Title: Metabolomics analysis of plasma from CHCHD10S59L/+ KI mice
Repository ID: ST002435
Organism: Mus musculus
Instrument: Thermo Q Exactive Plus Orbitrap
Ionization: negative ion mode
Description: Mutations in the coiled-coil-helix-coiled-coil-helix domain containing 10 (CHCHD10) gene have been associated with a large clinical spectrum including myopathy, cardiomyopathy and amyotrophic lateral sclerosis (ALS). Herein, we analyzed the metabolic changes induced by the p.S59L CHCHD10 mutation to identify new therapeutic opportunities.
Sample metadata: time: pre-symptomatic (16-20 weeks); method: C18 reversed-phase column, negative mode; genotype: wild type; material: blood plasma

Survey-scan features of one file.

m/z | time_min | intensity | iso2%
273.008 | 8.84 | 4.5e5 | -
294.097 | 8.85 | 4.4e5 | -
188.035 | 8.85 | 2.4e5 | -
184.097 | 8.85 | 6.7e5 | -
201.113 | 8.85 | 5.7e5 | -
124.006 | 8.85 | 2.6e5 | -
278.071 | 8.86 | 2.1e5 | -
244.119 | 8.87 | 3.4e5 | -
488.228 | 8.87 | 5.1e5 | -
207.066 | 8.87 | 4.8e5 | -
310.134 | 8.88 | 2.2e5 | -
456.201 | 8.89 | 3.0e5 | -
294.990 | 8.89 | 2.6e5 | -
491.125 | 8.90 | 3.2e5 | -
385.119 | 8.90 | 3.0e5 | -
431.099 | 8.90 | 2.6e5 | -
264.055 | 8.90 | 2.3e5 | -
275.008 | 8.90 | 1.8e5 | -
318.005 | 8.90 | 8.2e5 | -
325.022 | 8.90 | 5.1e5 | -
304.026 | 8.90 | 3.8e5 | -
109.065 | 8.90 | 3.5e5 | -
253.023 | 8.90 | 3.0e5 | -
404.193 | 8.90 | 2.7e5 | -
290.010 | 8.90 | 2.6e5 | -
231.041 | 8.90 | 2.2e5 | -
160.040 | 8.90 | 2.0e5 | -
369.154 | 8.90 | 1.2e6 | 6
391.136 | 8.90 | 9.4e5 | -
118.926 | 8.90 | 2.9e5 | -
407.100 | 8.90 | 2.9e5 | -
129.091 | 8.91 | 4.0e5 | -
413.118 | 8.91 | 3.0e5 | -
196.067 | 8.91 | 1.2e6 | -
211.038 | 8.91 | 6.0e5 | -
381.107 | 8.91 | 5.8e5 | -
400.083 | 8.91 | 3.2e5 | -
331.039 | 8.92 | 4.5e5 | -
193.086 | 8.92 | 6.4e5 | -
385.993 | 8.92 | 2.0e5 | -
211.097 | 8.92 | 1.9e5 | -
172.097 | 8.93 | 1.2e6 | -
118.926 | 8.93 | 3.3e5 | -
243.124 | 8.93 | 2.3e5 | -
809.257 | 8.94 | 2.7e5 | -
206.082 | 8.94 | 4.5e5 | -
201.077 | 8.95 | 2.3e5 | -
299.114 | 8.96 | 1.9e5 | -
205.087 | 8.96 | 2.2e5 | -
229.108 | 8.98 | 7.7e5 | -
118.926 | 8.98 | 3.2e5 | -
184.097 | 8.99 | 6.7e5 | -
199.097 | 8.99 | 2.6e5 | -
217.108 | 9.00 | 5.1e5 | -
225.074 | 9.00 | 2.7e5 | -
226.108 | 9.01 | 9.3e5 | -
167.071 | 9.01 | 2.8e5 | -
202.108 | 9.01 | 4.5e5 | -
189.016 | 9.03 | 4.5e5 | -
118.926 | 9.03 | 3.0e5 | -
158.090 | 9.03 | 3.0e5 | -
121.028 | 9.04 | 8.7e5 | -
242.140 | 9.04 | 5.9e5 | -
220.955 | 9.04 | 3.6e5 | -
250.988 | 9.04 | 2.4e5 | -
272.151 | 9.05 | 3.1e5 | -
257.094 | 9.06 | 2.5e5 | -
115.075 | 9.07 | 3.4e5 | -
101.060 | 9.08 | 2.0e5 | -
190.050 | 9.08 | 1.3e6 | -
197.043 | 9.08 | 1.3e6 | -
240.028 | 9.08 | 6.5e5 | -
218.046 | 9.08 | 6.1e5 | -
130.065 | 9.08 | 3.4e5 | -
187.007 | 9.09 | 1.1e6 | 7
445.078 | 9.09 | 7.5e5 | 5
259.014 | 9.09 | 2.9e5 | -
144.045 | 9.09 | 2.2e5 | -
127.075 | 9.11 | 7.8e5 | -
118.926 | 9.11 | 3.4e5 | -
254.140 | 9.11 | 4.1e5 | -
239.054 | 9.12 | 2.3e5 | -
118.926 | 9.13 | 3.1e5 | -
218.082 | 9.13 | 4.9e5 | -
159.102 | 9.13 | 4.1e5 | -
230.140 | 9.13 | 2.1e5 | -
231.124 | 9.13 | 2.0e5 | -
261.135 | 9.14 | 2.3e5 | -
118.926 | 9.16 | 3.0e5 | -
347.136 | 9.17 | 8.5e5 | -
198.113 | 9.17 | 8.9e5 | -
114.933 | 9.17 | 5.0e5 | -
829.847 | 9.18 | 2.8e5 | -
371.219 | 9.18 | 3.5e5 | -
576.185 | 9.19 | 3.1e5 | -
212.129 | 9.19 | 2.4e5 | -
444.233 | 9.20 | 4.6e5 | -
224.129 | 9.20 | 4.1e5 | -
272.055 | 9.20 | 2.3e5 | -
283.167 | 9.20 | 3.6e5 | -
465.309 | 9.21 | 2.3e5 | -
490.239 | 9.21 | 3.6e5 | -
236.093 | 9.21 | 3.2e5 | -
228.124 | 9.21 | 8.6e5 | -
310.167 | 9.21 | 4.5e5 | -
581.339 | 9.21 | 2.8e5 | -
322.128 | 9.22 | 3.8e5 | -
627.345 | 9.22 | 1.9e5 | -
183.066 | 9.22 | 2.0e5 | -
210.150 | 9.23 | 4.3e5 | -
190.928 | 9.23 | 2.3e5 | -
201.113 | 9.25 | 6.7e5 | -
468.254 | 9.25 | 3.0e5 | -
357.204 | 9.25 | 2.3e5 | -
229.108 | 9.25 | 4.9e5 | -
146.960 | 9.25 | 4.7e5 | -
242.140 | 9.26 | 9.5e5 | -
198.150 | 9.26 | 5.1e5 | -
310.128 | 9.26 | 2.0e5 | -
257.103 | 9.27 | 8.8e5 | -
118.926 | 9.27 | 3.0e5 | -
227.092 | 9.28 | 8.4e5 | -
251.102 | 9.30 | 2.7e5 | -
245.103 | 9.30 | 4.9e5 | -
229.119 | 9.30 | 4.2e5 | -
261.135 | 9.31 | 3.9e5 | -
164.927 | 9.31 | 4.1e5 | -
307.134 | 9.31 | 2.9e5 | -
254.140 | 9.32 | 1.2e6 | -
173.926 | 9.34 | 2.3e5 | -
238.072 | 9.35 | 1.3e6 | -
263.091 | 9.36 | 8.6e5 | -
214.145 | 9.37 | 1.1e6 | -
476.260 | 9.37 | 2.2e5 | -
99.925 | 9.37 | 1.2e6 | -
308.112 | 9.37 | 5.3e5 | -
485.108 | 9.37 | 2.7e5 | -
130.086 | 9.37 | 1.8e5 | -
254.067 | 9.38 | 3.2e5 | -
353.209 | 9.38 | 2.3e5 | -
239.090 | 9.38 | 2.9e5 | -
117.918 | 9.40 | 5.2e5 | -
257.101 | 9.43 | 7.3e5 | -
171.102 | 9.43 | 3.1e5 | -
283.119 | 9.44 | 6.8e5 | -
118.926 | 9.44 | 3.1e5 | -
181.086 | 9.44 | 2.9e5 | -
185.081 | 9.44 | 2.8e5 | -
369.204 | 9.44 | 1.9e5 | -
114.933 | 9.45 | 5.6e5 | -
285.182 | 9.45 | 5.0e5 | -
274.167 | 9.45 | 2.8e5 | -
433.256 | 9.45 | 2.3e5 | -
401.230 | 9.46 | 6.3e5 | -
336.105 | 9.46 | 3.2e5 | -
322.128 | 9.46 | 7.9e5 | -
229.108 | 9.46 | 3.0e5 | -
259.119 | 9.47 | 2.3e5 | -
365.086 | 9.47 | 5.5e5 | -
231.088 | 9.49 | 4.2e5 | -
200.092 | 9.50 | 3.1e5 | -
585.370 | 9.50 | 2.2e5 | -
329.123 | 9.50 | 3.6e5 | -
137.023 | 9.50 | 1.1e6 | -
373.235 | 9.50 | 9.1e5 | -
221.082 | 9.50 | 4.2e5 | -
156.102 | 9.50 | 2.4e5 | -
459.181 | 9.50 | 2.1e5 | -
146.960 | 9.51 | 4.6e5 | -
118.926 | 9.51 | 3.3e5 | -
211.097 | 9.52 | 2.9e5 | -
324.182 | 9.52 | 5.0e5 | -
103.919 | 9.52 | 3.9e5 | -
317.115 | 9.52 | 2.6e5 | -
102.956 | 9.53 | 5.3e5 | -
299.162 | 9.53 | 3.9e5 | -
571.234 | 9.56 | 7.8e5 | -
471.181 | 9.56 | 5.1e5 | -
118.926 | 9.56 | 3.4e5 | -
375.206 | 9.56 | 3.1e5 | 39
168.102 | 9.57 | 2.3e5 | -
68.994 | 9.57 | 8.9e5 | -
257.101 | 9.57 | 7.4e5 | -
213.963 | 9.57 | 7.0e5 | -
294.102 | 9.57 | 2.7e5 | -
311.112 | 9.57 | 2.7e5 | -
366.972 | 9.58 | 8.1e5 | -
484.984 | 9.58 | 7.7e5 | -
360.955 | 9.58 | 7.4e5 | -
233.996 | 9.58 | 6.6e5 | -
345.171 | 9.58 | 4.6e5 | -
110.975 | 9.58 | 4.0e5 | -
428.943 | 9.58 | 3.4e5 | -
434.960 | 9.58 | 3.4e5 | -
572.237 | 9.58 | 2.7e5 | -
171.982 | 9.58 | 2.4e5 | -
159.102 | 9.58 | 5.3e5 | -
61.987 | 9.58 | 3.9e5 | -
370.915 | 9.58 | 2.2e5 | -
288.956 | 9.59 | 3.4e5 | -
